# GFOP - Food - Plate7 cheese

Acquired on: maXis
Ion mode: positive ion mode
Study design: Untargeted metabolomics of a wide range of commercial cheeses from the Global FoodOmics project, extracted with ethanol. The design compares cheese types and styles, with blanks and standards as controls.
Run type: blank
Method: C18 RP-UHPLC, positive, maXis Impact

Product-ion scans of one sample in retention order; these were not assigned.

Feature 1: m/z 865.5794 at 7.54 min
109.1016:3 123.1148:3 184.0744:4 265.2543:7 267.2716:8 339.2877:4 341.3079:6 603.5390:24 604.5381:9 605.5494:100 606.5535:56 607.5558:17

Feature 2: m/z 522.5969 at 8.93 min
270.3137:4 381.3334:3 520.5844:14 522.5978:100

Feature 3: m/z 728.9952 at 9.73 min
95.0872:4 148.9955:5 184.0741:65 247.2454:4 339.2907:7 340.2889:4 447.2926:5 505.3360:5 599.5061:5 603.5346:52 604.5369:18 605.5427:15 606.5522:5 627.5040:5 631.5417:4 725.5070:7 726.5081:10 727.4781:11 728.9980:100

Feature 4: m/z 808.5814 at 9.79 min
86.0983:8 124.9996:4 146.9827:57 164.9901:7 184.0733:100 185.0734:5 207.9941:5 467.2532:4 603.5364:17 604.5420:7 625.5167:44 626.5178:11 627.5314:5 749.5129:51 750.5128:18 751.5242:6 767.4576:4 808.5829:74

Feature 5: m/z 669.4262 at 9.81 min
111.1182:7 311.2890:5 575.5038:24 646.4244:13 646.9479:9 667.4017:12 669.4276:100

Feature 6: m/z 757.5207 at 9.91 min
184.0738:100 185.0771:4 757.5181:12

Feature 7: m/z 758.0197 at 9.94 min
184.0734:100 185.0759:4 758.0194:12

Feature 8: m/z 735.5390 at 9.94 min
108.0867:4 115.0738:4 117.0930:10 175.1336:5 184.0741:100 185.0733:10 577.5190:10 732.5630:6 733.5552:4

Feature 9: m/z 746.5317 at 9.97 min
97.0994:4 109.1014:4 117.0882:5 121.1019:4 135.1160:7 148.9982:6 175.1338:4 184.0723:50 185.0756:4 186.1255:4 247.2250:4 265.2542:9 266.2552:4 267.2667:4 308.2958:19 309.2941:5 310.3127:11 336.3216:4 339.2896:7 389.2524:5 445.2861:4 447.2998:12 448.2828:3 463.1890:4 463.2227:17 505.3363:3 563.3662:4 577.5188:11 602.5198:9 603.5369:100 604.5394:47 605.5483:73 606.5546:31 607.5684:9 625.5138:4 737.5076:4

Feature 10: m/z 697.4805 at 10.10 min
95.0868:3 109.1014:3 120.9659:5 121.1012:5 123.1179:4 155.0082:5 247.2414:5 265.2539:12 339.2910:13 577.5204:21 578.5212:10 579.5258:4 599.4994:17 600.5010:7 601.5158:7 603.5358:100 604.5399:22 697.4758:9

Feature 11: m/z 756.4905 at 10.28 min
184.0735:100 185.0767:4 603.5317:3 756.4925:33

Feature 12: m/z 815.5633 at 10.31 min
99.0814:4 118.0867:3 157.1001:2 175.1344:2 184.0455:3 184.0736:45 185.0801:2 186.1265:3 265.2534:3 337.1077:3 447.3024:3 506.3452:2 563.3837:2 603.5381:3 604.5495:3 621.4119:3 631.5657:29 632.5721:9 633.5696:4 673.6125:2 675.6271:3 679.4437:2 679.4766:2 767.4612:2 812.6094:4 813.6305:2 815.5618:100

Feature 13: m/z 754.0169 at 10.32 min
87.0431:7 148.9982:52 184.0736:100 469.2701:9 475.1646:12 493.1790:8 504.3535:6 533.3262:11 578.5284:7 603.5364:13 625.5170:31 626.5209:14 733.4838:7 751.5303:44

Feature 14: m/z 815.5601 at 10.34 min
95.0889:2 117.0916:1 118.0852:2 124.9981:1 175.1334:2 184.0744:29 185.0760:2 265.2497:2 293.2809:2 389.2497:2 447.2880:2 563.3807:3 577.5257:1 603.5359:7 629.5488:2 631.5650:20 632.5702:8 633.5706:3 673.6162:2 674.6157:2 675.5999:1 679.4568:2 737.5146:1 812.6248:2 813.6206:2 815.5599:100

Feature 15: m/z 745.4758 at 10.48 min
184.0738:32 265.2577:10 308.2917:18 309.2923:7 310.3112:16 339.2910:7 463.2194:31 464.2209:13 577.5229:12 603.5355:69 604.5410:24 605.5521:55 606.5615:15 607.5648:5 745.4766:100

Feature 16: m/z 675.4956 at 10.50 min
95.0866:3 109.1029:3 123.1187:4 135.1152:5 155.0117:9 239.2383:9 265.2518:8 313.2710:3 339.2888:4 575.5077:11 576.5120:4 577.5204:100 578.5228:36 579.5280:8

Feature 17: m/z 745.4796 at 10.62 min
121.1013:6 124.9388:5 184.0744:13 265.2494:9 308.2964:17 310.3111:5 339.2846:6 463.2266:34 464.2234:9 577.5173:5 601.5144:5 603.5361:57 604.5377:20 605.5508:29 606.5558:16 745.4756:100

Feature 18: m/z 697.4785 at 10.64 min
95.0862:3 120.9657:11 149.1309:3 155.0091:4 265.2544:19 339.2902:14 577.5198:28 578.5260:10 597.4840:4 599.4998:22 600.5062:10 601.5179:7 603.5342:100 604.5380:22 697.4758:17

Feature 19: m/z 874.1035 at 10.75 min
117.0906:3 157.1040:2 157.1212:2 184.0742:4 185.0772:2 215.1472:2 447.2821:2 505.3369:3 563.3842:2 621.4109:3 737.5137:3 844.0546:2 870.7103:6 871.6945:2 872.5934:7 874.1054:100

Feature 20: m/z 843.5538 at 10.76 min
184.0734:15 200.1198:2 203.1289:2 242.8713:3 298.2718:2 319.2144:2 475.2913:3 533.3261:3 547.4759:3 563.4719:3 575.5067:6 576.4947:2 591.3764:5 591.4992:4 603.5326:3 649.4111:2 682.6357:2 701.6443:5 702.6524:3 707.4512:3 708.4583:3 765.4980:2 820.5546:2 821.0566:2 823.5344:2 841.0817:2 841.6931:7 843.5540:100

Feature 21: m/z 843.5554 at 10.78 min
87.0440:3 109.1023:2 184.0746:11 200.1165:2 203.1304:2 417.2493:1 475.2884:4 533.3356:3 547.4861:2 563.4632:3 575.5050:4 576.5044:2 591.3751:3 591.5069:2 592.3664:2 649.4193:2 701.6468:5 707.4493:2 820.5434:1 821.0463:2 822.0540:1 823.5449:2 841.0755:3 841.5763:3 841.7007:5 843.5543:100

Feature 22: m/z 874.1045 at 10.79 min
157.1030:3 175.1344:6 184.0743:7 186.1255:4 505.3317:3 506.3371:3 563.3723:3 679.4727:3 737.4984:3 843.5699:3 870.7206:10 871.7228:4 872.5779:10 874.1057:100

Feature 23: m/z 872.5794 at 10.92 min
184.0744:32 185.0752:2 319.2130:2 417.2462:3 475.2848:2 533.3322:2 591.3773:5 649.4128:3 650.4319:2 707.4592:2 708.4562:2 765.4886:2 823.5452:3 850.0942:2 868.7130:8 869.7132:18 870.0854:2 870.6174:2 870.7212:10 872.5760:100

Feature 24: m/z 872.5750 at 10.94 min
87.0440:3 157.1214:3 184.0338:1 184.0731:20 185.0774:2 200.1225:3 203.1295:1 359.2053:2 417.2494:2 475.1230:1 475.2887:3 533.3293:3 591.3711:3 592.3792:1 615.4980:1 649.4138:3 765.4982:3 865.7562:1 868.7071:8 869.6028:2 869.7183:17 870.1051:2 870.6047:3 870.7191:9 872.5764:100

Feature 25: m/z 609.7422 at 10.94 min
280.2628:6 609.7477:100

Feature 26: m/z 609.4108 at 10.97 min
308.3031:3 310.3124:4 400.2689:4 554.3710:4 609.4125:100

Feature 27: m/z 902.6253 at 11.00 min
186.1224:3 305.9784:3 447.2932:3 603.5466:2 621.4152:2 679.4633:3 680.4698:2 737.5003:3 795.5347:3 902.6239:100

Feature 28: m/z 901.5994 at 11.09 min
87.0439:2 99.0811:2 200.1224:3 319.2151:2 417.2448:3 475.2824:2 533.3231:3 591.3754:3 649.4093:4 707.4527:3 708.4599:2 765.5006:2 823.5450:1 824.5477:2 899.1016:2 899.6485:2 901.5951:100

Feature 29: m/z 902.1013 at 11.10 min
117.0922:1 157.1264:2 175.1319:1 229.1451:2 359.2060:2 417.2471:2 475.2863:3 592.3790:1 649.4221:3 707.4617:3 708.4667:2 765.4910:1 766.4879:2 814.5425:1 823.5336:2 878.6009:1 879.0890:1 881.5705:1 898.7700:1 899.6245:4 900.1101:1 902.0995:100

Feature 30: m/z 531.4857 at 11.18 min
531.3922:7 531.4866:100 531.5644:4
